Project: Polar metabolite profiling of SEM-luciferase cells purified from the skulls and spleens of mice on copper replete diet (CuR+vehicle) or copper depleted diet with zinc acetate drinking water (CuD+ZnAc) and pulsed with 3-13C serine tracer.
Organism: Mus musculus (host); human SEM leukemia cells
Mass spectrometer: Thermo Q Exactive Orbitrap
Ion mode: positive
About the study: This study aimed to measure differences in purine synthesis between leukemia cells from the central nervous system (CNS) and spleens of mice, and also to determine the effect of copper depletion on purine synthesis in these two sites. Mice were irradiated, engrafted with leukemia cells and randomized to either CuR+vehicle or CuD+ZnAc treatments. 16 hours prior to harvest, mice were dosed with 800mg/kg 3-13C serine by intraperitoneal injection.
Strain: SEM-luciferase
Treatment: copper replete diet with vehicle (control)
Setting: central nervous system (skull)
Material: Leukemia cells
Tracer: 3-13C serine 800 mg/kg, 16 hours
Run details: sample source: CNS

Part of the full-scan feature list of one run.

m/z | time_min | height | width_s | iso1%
449.311 | 11.72 | 1.5e5 | 127 | -
328.029 | 11.72 | 1.4e5 | 8 | -
368.297 | 11.72 | 1.3e5 | 9 | -
569.920 | 11.72 | 1.2e5 | 7 | -
152.056 | 11.74 | 1.3e6 | 15 | 9
523.938 | 11.74 | 9.8e5 | 14 | 21
422.013 | 11.74 | 6.1e5 | 20 | -
985.947 | 11.74 | 4.5e5 | 12 | -
524.922 | 11.74 | 4.2e5 | 14 | -
621.911 | 11.74 | 3.6e5 | 29 | -
564.964 | 11.74 | 2.2e5 | 13 | -
887.027 | 11.74 | 1.4e5 | 8 | -
227.063 | 11.74 | 1.4e5 | 12 | -
198.075 | 11.74 | 1.2e5 | 99 | -
336.994 | 11.74 | 1.2e5 | 8 | -
465.984 | 11.76 | 1.2e6 | 17 | 18
927.973 | 11.76 | 7.3e5 | 12 | 25
97.028 | 11.76 | 6.8e5 | 17 | -
297.045 | 11.76 | 6.8e5 | 13 | 17
698.939 | 11.76 | 6.4e5 | 10 | 29
404.987 | 11.76 | 6.0e5 | 21 | -
97.026 | 11.76 | 5.2e5 | 13 | -
522.898 | 11.76 | 3.7e5 | 14 | -
164.066 | 11.76 | 3.5e5 | 16 | -
256.024 | 11.76 | 3.0e5 | 12 | -
711.046 | 11.76 | 3.0e5 | 24 | -
236.994 | 11.76 | 2.8e5 | 22 | -
315.055 | 11.76 | 2.2e5 | 14 | -
949.953 | 11.76 | 2.0e5 | 9 | -
623.409 | 11.76 | 2.0e5 | 12 | -
585.016 | 11.76 | 1.8e5 | 17 | -
506.911 | 11.78 | 1.5e6 | 14 | 34
712.329 | 11.78 | 5.4e5 | 12 | -
210.059 | 11.78 | 2.4e5 | 15 | -
990.895 | 11.78 | 2.3e5 | 10 | -
406.075 | 11.78 | 2.1e5 | 10 | -
908.890 | 11.78 | 2.1e5 | 8 | -
501.933 | 11.78 | 2.0e5 | 12 | -
372.929 | 11.78 | 2.0e5 | 14 | -
274.033 | 11.78 | 1.9e5 | 13 | -
